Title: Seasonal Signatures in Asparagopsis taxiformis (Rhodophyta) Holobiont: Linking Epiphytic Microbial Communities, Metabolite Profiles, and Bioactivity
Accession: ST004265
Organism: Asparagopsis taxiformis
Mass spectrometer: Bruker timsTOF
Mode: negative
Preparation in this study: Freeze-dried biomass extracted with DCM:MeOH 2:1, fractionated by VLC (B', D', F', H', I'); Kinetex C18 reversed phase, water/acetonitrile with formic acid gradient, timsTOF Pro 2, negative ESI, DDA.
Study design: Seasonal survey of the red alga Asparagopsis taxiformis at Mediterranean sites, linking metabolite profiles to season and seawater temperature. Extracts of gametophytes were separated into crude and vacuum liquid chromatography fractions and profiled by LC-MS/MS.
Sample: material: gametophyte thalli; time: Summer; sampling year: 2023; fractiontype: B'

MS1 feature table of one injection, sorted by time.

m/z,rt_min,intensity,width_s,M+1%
286.892,8.14,1.2e3,8,-
288.738,8.16,2.8e3,10,-
284.742,8.16,2.7e3,15,-
820.871,8.18,2.8e3,13,-
622.501,8.21,2.9e3,6,-
626.496,8.21,2.8e3,6,-
487.193,8.21,2.0e3,10,-
786.947,8.25,1.8e3,17,-
535.212,8.33,1.5e3,34,-
246.826,8.35,1.5e3,14,-
242.830,8.37,1.7e3,15,-
318.898,8.39,2.8e3,12,-
469.239,8.39,2.3e3,84,-
443.142,8.39,2.0e3,41,-
750.942,8.41,2.6e3,20,-
210.888,8.43,2.3e3,21,-
402.822,8.47,2.6e3,10,-
610.641,8.47,1.9e3,8,-
778.937,8.47,1.6e3,10,-
608.644,8.49,2.8e3,10,-
322.894,8.49,2.8e3,12,-
910.826,8.49,2.1e3,14,-
742.960,8.49,2.0e3,11,-
606.646,8.49,1.8e3,8,-
162.841,8.51,2.9e3,7,-
848.843,8.51,2.7e3,6,-
236.756,8.51,2.1e3,7,-
174.841,8.51,2.1e3,7,-
932.872,8.51,1.9e3,8,-
810.928,8.54,2.8e3,8,-
714.966,8.54,2.5e3,19,-
242.749,8.54,2.4e3,11,-
454.580,8.54,2.3e3,7,-
343.268,8.54,2.0e3,32,-
489.269,8.59,2.1e3,79,-
909.832,8.59,1.4e3,11,-
1000.763,8.59,1.4e3,11,-
312.824,8.61,1.4e3,8,-
508.858,8.63,2.4e3,7,-
605.065,8.63,1.8e3,4,-
892.835,8.66,2.4e3,13,-
327.180,8.66,1.6e3,30,-
156.955,8.66,1.2e3,12,-
114.934,8.68,1.6e3,30,-
401.796,8.70,2.7e3,4,-
770.887,8.72,2.3e3,5,-
184.864,8.74,2.3e3,98,-
365.220,8.74,1.3e3,15,-
782.757,8.76,1.8e3,10,-
380.714,8.76,1.7e3,28,-
334.726,8.78,2.9e3,96,-
605.064,8.78,2.3e3,5,-
351.204,8.80,1.9e3,39,-
902.819,8.82,2.4e3,11,-
134.973,8.82,1.8e3,67,-
116.973,8.85,1.4e3,8,-
174.841,8.85,1.4e3,11,-
242.222,8.90,1.5e3,12,-
271.229,8.92,2.0e3,17,-
856.858,8.94,2.5e3,12,-
804.912,8.94,1.6e3,14,-
796.886,8.94,1.6e3,9,-
808.873,8.94,1.4e3,8,-
794.887,8.96,2.0e3,15,-
729.627,8.98,2.0e3,5,-
144.965,8.98,1.6e3,39,-
369.281,8.98,1.5e3,50,-
699.387,8.98,1.4e3,6,-
774.952,8.98,1.4e3,10,-
477.360,9.00,1.9e3,5,-
313.193,9.00,1.8e3,5,-
692.291,9.05,1.4e3,21,-
425.187,9.07,1.3e3,5,-
465.225,9.09,2.1e3,60,-
802.912,9.09,2.0e3,15,-
470.262,9.09,1.3e3,7,-
411.170,9.10,1.6e3,16,-
174.841,9.10,1.3e3,9,-
876.840,9.12,2.5e3,18,-
840.861,9.15,2.1e3,18,-
116.973,9.15,1.4e3,22,-
353.307,9.17,1.8e3,17,-
410.267,9.20,2.2e3,63,-
469.230,9.20,2.0e3,7,-
299.045,9.20,1.7e3,14,-
611.544,9.22,2.3e3,8,-
475.254,9.22,1.5e3,33,-
770.905,9.22,1.5e3,13,-
890.820,9.28,2.1e3,8,-
569.225,9.28,1.4e3,6,-
926.793,9.28,1.2e3,6,-
496.282,9.31,2.3e3,22,-
732.932,9.31,2.0e3,18,-
858.873,9.33,2.8e3,10,-
768.911,9.33,2.3e3,20,-
776.966,9.33,2.1e3,8,-
793.957,9.33,1.7e3,6,-
678.278,9.33,1.3e3,16,-
812.882,9.33,1.3e3,8,-
130.944,9.36,1.7e3,66,-
456.272,9.36,1.5e3,16,-
668.318,9.41,1.7e3,27,-
447.239,9.44,1.9e3,47,-
599.545,9.46,2.9e3,14,-
580.495,9.46,1.8e3,6,-
556.303,9.46,1.8e3,14,-
228.834,9.51,2.2e3,11,-
411.170,9.54,1.7e3,12,-
299.260,9.60,2.8e3,8,-
470.970,9.60,2.8e3,8,-
439.416,9.60,2.5e3,10,-
297.280,9.60,2.1e3,7,-
221.155,9.60,2.1e3,158,-
323.260,9.60,1.6e3,8,-
435.297,9.60,1.6e3,57,-
652.287,9.63,3.0e3,8,-
118.918,9.63,3.0e3,51,-
136.892,9.63,1.5e3,21,-
612.273,9.63,1.5e3,7,-
638.272,9.63,1.5e3,7,-
648.250,9.63,1.4e3,7,-
488.258,9.65,2.1e3,8,-
188.906,9.65,2.0e3,19,-
328.286,9.68,2.8e3,9,-
144.965,9.68,1.5e3,35,-
563.249,9.71,1.5e3,29,-
734.312,9.71,1.5e3,6,-
421.282,9.73,1.4e3,46,-
498.861,9.78,3.0e3,5,-
415.322,9.82,1.9e3,5,-
196.843,9.84,1.2e3,13,-
130.944,9.86,1.6e3,28,-
411.291,9.89,3.0e3,10,-
923.597,9.89,2.1e3,7,-
648.250,9.92,2.2e3,7,-
448.245,9.92,2.0e3,8,-
456.272,9.92,1.4e3,11,-
409.406,9.95,2.6e3,40,-
345.016,9.95,2.5e3,10,-
536.295,9.95,2.4e3,11,-
305.004,9.95,2.3e3,11,-
679.277,9.95,2.2e3,62,-
236.106,9.95,1.2e3,18,-
406.288,9.98,1.9e3,86,-
703.302,9.98,1.4e3,8,-
720.322,10.10,1.9e3,21,-
240.792,10.10,1.3e3,11,-
465.308,10.15,2.3e3,79,-
708.407,10.15,1.4e3,16,-
455.272,10.18,1.4e3,21,-
561.439,10.18,1.2e3,16,-
626.272,10.23,1.9e3,9,-
456.872,10.26,2.4e3,8,-
655.423,10.26,2.2e3,6,-
285.127,10.26,1.7e3,19,-
734.311,10.28,2.5e3,8,-
392.313,10.28,1.9e3,72,-
453.396,10.28,1.8e3,8,-
699.421,10.34,2.2e3,6,-
851.492,10.39,2.2e3,10,-
720.320,10.42,2.1e3,13,-
853.488,10.42,2.1e3,7,-
363.185,10.45,1.9e3,99,-
497.328,10.45,1.8e3,10,-
631.290,10.45,1.5e3,42,-
367.262,10.45,1.4e3,26,-
236.106,10.45,1.4e3,10,-
681.413,10.48,2.7e3,8,-
481.303,10.48,2.6e3,107,-
795.526,10.48,1.4e3,10,-
391.022,10.51,2.5e3,19,-
496.283,10.51,2.4e3,12,-
332.296,10.51,2.3e3,15,-
367.358,10.51,2.1e3,24,-
196.911,10.51,1.9e3,52,-
476.276,10.54,2.2e3,32,-
405.037,10.54,2.1e3,10,-
171.139,10.54,1.6e3,42,-
556.304,10.54,1.4e3,10,-
809.542,10.54,1.4e3,12,-
468.235,10.56,1.1e3,10,-
332.292,10.59,2.0e3,39,-
897.495,10.59,1.3e3,12,-
475.345,10.61,2.4e3,34,-
669.411,10.61,2.2e3,35,-
853.489,10.61,1.9e3,16,-
411.170,10.61,1.7e3,99,-
570.511,10.65,2.6e3,11,-
961.609,10.65,2.2e3,11,-
975.626,10.65,2.2e3,11,-
735.482,10.65,1.9e3,7,-
680.319,10.65,1.1e3,15,-
734.310,10.68,2.9e3,19,-
665.490,10.68,2.1e3,76,-
725.449,10.68,1.5e3,9,-
606.487,10.68,1.2e3,9,-
691.287,10.74,1.7e3,48,-
253.094,10.74,1.4e3,21,-
130.945,10.74,1.0e3,13,-
548.425,10.77,2.9e3,83,-
732.294,10.77,2.9e3,11,-
534.303,10.77,2.8e3,7,-
144.965,10.77,1.9e3,94,-
605.447,10.77,1.4e3,26,-
423.421,10.80,2.5e3,33,-
396.393,10.80,2.2e3,7,-
437.437,10.80,2.2e3,41,-
550.386,10.80,2.0e3,50,-
639.521,10.80,1.7e3,33,-
615.363,10.80,1.7e3,67,-
765.532,10.80,1.6e3,17,-
339.327,10.80,1.5e3,30,-
495.321,10.80,1.5e3,11,-
591.464,10.80,1.2e3,11,-
713.430,10.83,2.1e3,19,-
196.843,10.83,1.7e3,42,-
117.929,10.83,1.6e3,29,-
511.260,10.83,1.4e3,28,-
596.377,10.83,1.4e3,28,-
187.877,10.83,1.3e3,26,-
611.490,10.86,2.7e3,24,-
625.506,10.86,2.7e3,31,49
761.498,10.86,1.9e3,13,-
171.103,10.86,1.8e3,63,-
653.537,10.86,1.7e3,24,-
808.281,10.86,1.6e3,9,-
290.776,10.86,1.5e3,22,-
866.536,10.86,1.4e3,33,80
878.537,10.86,1.3e3,41,-
469.287,10.86,1.2e3,23,-
749.542,10.86,1.2e3,13,-
561.439,10.89,2.5e3,56,-
121.030,10.89,2.3e3,46,-
819.312,10.89,2.3e3,22,-
725.455,10.89,1.8e3,34,-
343.268,10.89,1.7e3,53,-
678.279,10.89,1.5e3,11,-
433.263,10.89,1.5e3,30,-
658.338,10.89,1.5e3,19,-
769.547,10.89,1.4e3,15,-
671.298,10.89,1.3e3,9,-
607.459,10.89,1.3e3,15,-
665.537,10.92,1.9e3,38,-
523.277,10.92,1.8e3,8,-
773.634,10.92,1.8e3,33,-
736.530,10.92,1.6e3,46,-
549.423,10.92,1.2e3,15,-
721.499,10.96,2.8e3,31,55
737.471,10.96,2.8e3,46,58
647.307,10.96,2.4e3,54,-
852.520,10.96,2.3e3,54,-
199.171,10.96,1.9e3,69,-
696.616,10.96,1.8e3,9,-
799.556,10.96,1.6e3,17,-
717.574,10.96,1.6e3,34,-
531.373,10.96,1.4e3,38,-
832.532,10.96,1.4e3,21,-
759.527,10.96,1.3e3,8,-
664.589,10.96,1.3e3,21,-
864.523,10.99,2.9e3,33,59
299.045,10.99,2.8e3,79,-
788.673,10.99,2.7e3,60,-
755.530,10.99,2.7e3,22,58
553.313,10.99,2.4e3,64,-
611.384,10.99,2.3e3,66,-
621.481,10.99,2.2e3,50,-
740.642,10.99,2.2e3,34,62
383.175,10.99,2.1e3,88,-
467.448,10.99,1.9e3,36,-
797.556,10.99,1.8e3,22,-
421.149,10.99,1.7e3,70,-
100.934,10.99,1.7e3,116,-
697.408,10.99,1.6e3,11,-
669.606,10.99,1.6e3,11,-
477.389,10.99,1.5e3,21,-
591.431,10.99,1.5e3,44,-
645.514,10.99,1.2e3,26,-
539.327,11.02,2.7e3,63,-
735.528,11.02,2.5e3,63,-
585.361,11.02,2.3e3,64,-
443.142,11.02,2.3e3,85,-
719.592,11.02,2.2e3,16,-
765.556,11.02,2.1e3,39,67
455.273,11.02,2.1e3,57,-
536.384,11.02,2.0e3,71,-
228.833,11.02,1.9e3,91,-
517.284,11.02,1.9e3,62,-
678.604,11.02,1.9e3,31,-
129.056,11.02,1.9e3,56,-
740.218,11.02,1.7e3,11,-
633.288,11.02,1.6e3,76,-
738.220,11.02,1.6e3,7,-
705.174,11.02,1.5e3,9,-
755.427,11.02,1.5e3,24,-
680.319,11.02,1.4e3,15,-
501.417,11.05,2.9e3,54,43
174.841,11.05,2.8e3,75,-
555.311,11.05,2.6e3,66,-
657.336,11.05,2.6e3,41,-
731.437,11.05,2.4e3,45,58
845.638,11.05,2.4e3,43,68
174.078,11.05,2.3e3,20,-
311.118,11.05,2.0e3,88,-
705.476,11.05,1.9e3,9,-
446.242,11.05,1.8e3,64,-
294.180,11.05,1.7e3,12,-
719.488,11.05,1.5e3,9,-
747.545,11.05,1.4e3,34,-
383.354,11.05,1.4e3,26,-
763.580,11.08,2.4e3,73,55
746.347,11.08,2.3e3,23,-
103.004,11.08,1.9e3,37,-
660.288,11.08,1.8e3,7,-
757.526,11.08,1.7e3,21,-
917.442,11.11,2.5e3,17,-
237.099,11.11,1.5e3,56,-
527.338,11.14,2.9e3,7,-
507.369,11.14,2.8e3,6,-
691.581,11.14,2.7e3,73,-
997.430,11.16,2.1e3,10,-
795.550,11.16,1.6e3,21,-
680.478,11.16,1.1e3,12,-
614.359,11.19,2.7e3,91,-
818.567,11.19,2.0e3,21,-
973.387,11.19,1.8e3,8,-
1026.576,11.19,1.0e3,8,-
1012.560,11.22,1.8e3,9,-
837.494,11.22,1.6e3,19,-
102.957,11.29,1.6e3,33,-
595.385,11.41,2.8e3,13,-
326.271,11.41,2.0e3,14,-
496.283,11.43,2.9e3,14,-
391.022,11.43,2.2e3,11,-
556.302,11.43,1.7e3,6,-
405.038,11.47,1.9e3,8,-
703.301,11.47,1.5e3,6,-
445.369,11.49,2.7e3,6,-
491.375,11.49,2.5e3,7,-
505.391,11.49,2.5e3,6,-
483.326,11.51,2.6e3,7,-
314.894,11.60,2.1e3,14,-
374.861,11.62,2.6e3,10,-
234.921,11.62,2.1e3,13,-
174.954,11.62,1.9e3,16,-
184.864,11.66,1.6e3,13,-
290.904,11.66,1.5e3,10,-
239.912,11.67,2.7e3,12,-
316.890,11.67,2.4e3,14,-
320.882,11.67,2.2e3,4,-
254.927,11.67,1.3e3,5,-
298.880,11.69,1.7e3,6,-
156.944,11.69,1.4e3,16,-
471.224,11.69,1.2e3,6,-
100.968,11.71,2.6e3,13,-
384.836,11.71,1.0e3,6,-
525.212,11.73,1.8e3,10,-
276.875,11.73,1.6e3,10,-
382.840,11.73,1.5e3,5,-
158.939,11.76,2.5e3,12,-
647.119,11.76,1.7e3,10,-
649.117,11.76,1.5e3,9,-
138.875,11.78,1.2e3,5,-
134.895,11.79,2.0e3,33,-
119.947,11.81,1.9e3,14,-
156.955,11.81,1.9e3,12,-
354.860,11.85,2.3e3,17,-
180.927,11.85,2.2e3,20,-
248.896,11.85,1.8e3,16,-
288.889,11.89,1.8e3,19,-
368.837,11.89,1.3e3,10,-
458.828,11.95,2.6e3,35,-
120.949,11.95,2.1e3,22,-
596.787,11.95,1.7e3,36,-
152.939,11.95,1.2e3,8,-
116.973,11.97,2.1e3,38,-
498.820,11.97,1.6e3,11,-
145.971,11.99,2.0e3,27,-
436.838,12.01,1.4e3,14,-
652.790,12.06,2.1e3,29,-
474.849,12.06,1.8e3,40,-
946.664,12.06,1.2e3,13,-
540.821,12.08,2.6e3,43,-
646.787,12.08,1.8e3,34,-
743.744,12.08,1.2e3,11,-
270.943,12.10,2.8e3,61,-
840.701,12.10,2.4e3,32,-
114.934,12.10,2.0e3,42,-
758.755,12.10,1.7e3,21,-
930.690,12.12,2.9e3,29,-
562.801,12.12,2.6e3,42,-
160.950,12.12,2.4e3,40,-
134.973,12.12,2.4e3,76,-
690.761,12.12,1.9e3,24,-
832.714,12.12,1.8e3,13,-
593.806,12.12,1.8e3,19,-
414.866,12.12,1.6e3,13,-
573.810,12.12,1.6e3,15,-
768.737,12.12,1.5e3,17,-
368.385,12.12,1.5e3,16,-
694.762,12.12,1.5e3,27,-
